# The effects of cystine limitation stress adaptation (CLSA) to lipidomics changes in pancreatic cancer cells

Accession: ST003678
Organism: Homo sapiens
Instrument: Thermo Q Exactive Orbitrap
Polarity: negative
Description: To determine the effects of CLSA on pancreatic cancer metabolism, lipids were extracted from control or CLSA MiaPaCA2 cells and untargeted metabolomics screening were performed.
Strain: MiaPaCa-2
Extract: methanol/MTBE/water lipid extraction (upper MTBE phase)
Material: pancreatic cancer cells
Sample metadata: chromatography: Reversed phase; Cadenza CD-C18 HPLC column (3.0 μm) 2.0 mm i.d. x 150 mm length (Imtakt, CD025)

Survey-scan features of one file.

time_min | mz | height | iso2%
23.27 | 437.2039 | 1.1e5 | -
23.27 | 194.0830 | 9.9e4 | -
23.27 | 216.0138 | 9.5e4 | -
23.27 | 866.6803 | 8.7e4 | -
23.27 | 212.9999 | 8.4e4 | -
23.27 | 231.0514 | 8.2e4 | -
23.27 | 848.5845 | 8.2e4 | -
23.27 | 451.1830 | 8.1e4 | -
23.27 | 155.0360 | 7.5e4 | -
23.33 | 190.9293 | 5.6e5 | -
23.33 | 680.5806 | 2.9e5 | -
23.33 | 1204.7978 | 2.6e5 | -
23.33 | 226.9954 | 2.0e5 | -
23.33 | 357.1560 | 1.3e5 | -
23.33 | 167.0723 | 9.2e4 | -
23.33 | 389.1460 | 9.2e4 | -
23.33 | 351.0091 | 8.7e4 | -
23.33 | 435.2244 | 8.5e4 | -
23.33 | 436.1919 | 7.7e4 | -
23.33 | 321.0183 | 7.7e4 | -
23.33 | 547.2398 | 7.4e4 | -
23.38 | 912.6752 | 4.7e5 | -
23.38 | 758.6010 | 4.7e5 | -
23.38 | 363.1667 | 2.0e5 | -
23.38 | 431.1930 | 1.9e5 | -
23.38 | 197.0827 | 1.5e5 | -
23.38 | 241.1451 | 1.3e5 | -
23.38 | 185.0463 | 1.2e5 | -
23.38 | 808.6276 | 1.1e5 | -
23.38 | 343.1767 | 8.0e4 | -
23.38 | 375.1303 | 7.8e4 | -
23.38 | 331.1768 | 7.4e4 | -
23.44 | 407.1931 | 2.8e5 | -
23.44 | 389.1823 | 2.4e5 | -
23.44 | 814.6461 | 2.3e5 | -
23.44 | 261.0981 | 2.1e5 | -
23.44 | 521.2606 | 1.9e5 | -
23.44 | 447.1880 | 1.4e5 | -
23.44 | 473.2832 | 1.4e5 | -
23.44 | 461.2399 | 1.4e5 | -
23.44 | 421.2088 | 1.3e5 | -
23.44 | 345.1197 | 1.3e5 | -
23.44 | 459.2243 | 1.2e5 | -
23.44 | 445.2086 | 1.2e5 | -
23.44 | 391.0018 | 1.2e5 | -
23.44 | 431.2296 | 1.2e5 | -
23.44 | 477.1982 | 1.1e5 | -
23.44 | 503.2503 | 1.0e5 | -
23.44 | 553.2500 | 9.4e4 | -
23.44 | 417.2140 | 8.7e4 | -
23.44 | 357.1926 | 5.2e4 | -
23.49 | 331.1404 | 3.2e5 | -
23.49 | 299.1140 | 2.5e5 | -
23.49 | 1193.7937 | 2.4e5 | -
23.49 | 317.1610 | 1.9e5 | -
23.49 | 367.2650 | 1.2e5 | -
23.49 | 583.0410 | 7.2e4 | -
23.55 | 655.5659 | 2.0e5 | -
23.55 | 447.0278 | 6.0e4 | -
23.55 | 261.1345 | 5.3e4 | -
23.58 | 1042.7472 | 5.3e5 | -
23.58 | 874.6731 | 3.5e5 | -
23.58 | 830.5967 | 3.4e5 | -
23.58 | 214.4235 | 8.4e4 | -
23.58 | 219.1032 | 8.4e4 | -
23.58 | 168.9902 | 7.0e4 | -
23.58 | 515.0526 | 6.1e4 | -
23.58 | 579.3042 | 6.1e4 | -
23.58 | 443.1927 | 5.8e4 | -
23.58 | 341.1611 | 5.5e4 | -
23.58 | 165.0565 | 5.1e4 | -
23.61 | 474.8798 | 2.2e5 | -
23.61 | 472.8828 | 1.2e5 | -
23.61 | 311.9751 | 1.1e5 | -
23.61 | 376.1702 | 6.1e4 | -
23.61 | 465.0184 | 5.7e4 | -
23.66 | 772.5540 | 2.4e5 | -
23.66 | 716.6237 | 2.0e5 | -
23.66 | 942.6510 | 1.7e5 | -
23.66 | 283.1190 | 1.7e5 | -
23.66 | 941.6438 | 1.7e5 | -
23.66 | 343.1405 | 1.5e5 | -
23.66 | 154.9752 | 1.1e5 | -
23.66 | 567.2679 | 6.3e4 | -
23.70 | 259.1188 | 5.4e5 | -
23.70 | 866.5955 | 3.4e5 | -
23.70 | 832.6486 | 3.4e5 | -
23.70 | 993.6561 | 2.9e5 | -
23.70 | 696.6197 | 2.8e5 | -
23.70 | 337.0297 | 2.2e5 | -
23.70 | 847.6532 | 1.8e5 | -
23.70 | 423.1881 | 1.2e5 | -
23.70 | 331.1768 | 8.7e4 | -
23.70 | 253.0108 | 8.7e4 | -
23.70 | 401.0426 | 5.5e4 | -
23.76 | 174.9569 | 4.2e5 | -
23.76 | 780.5967 | 4.2e5 | -
23.76 | 248.9609 | 2.0e5 | -
23.76 | 401.1824 | 1.5e5 | -
23.76 | 437.0238 | 1.3e5 | -
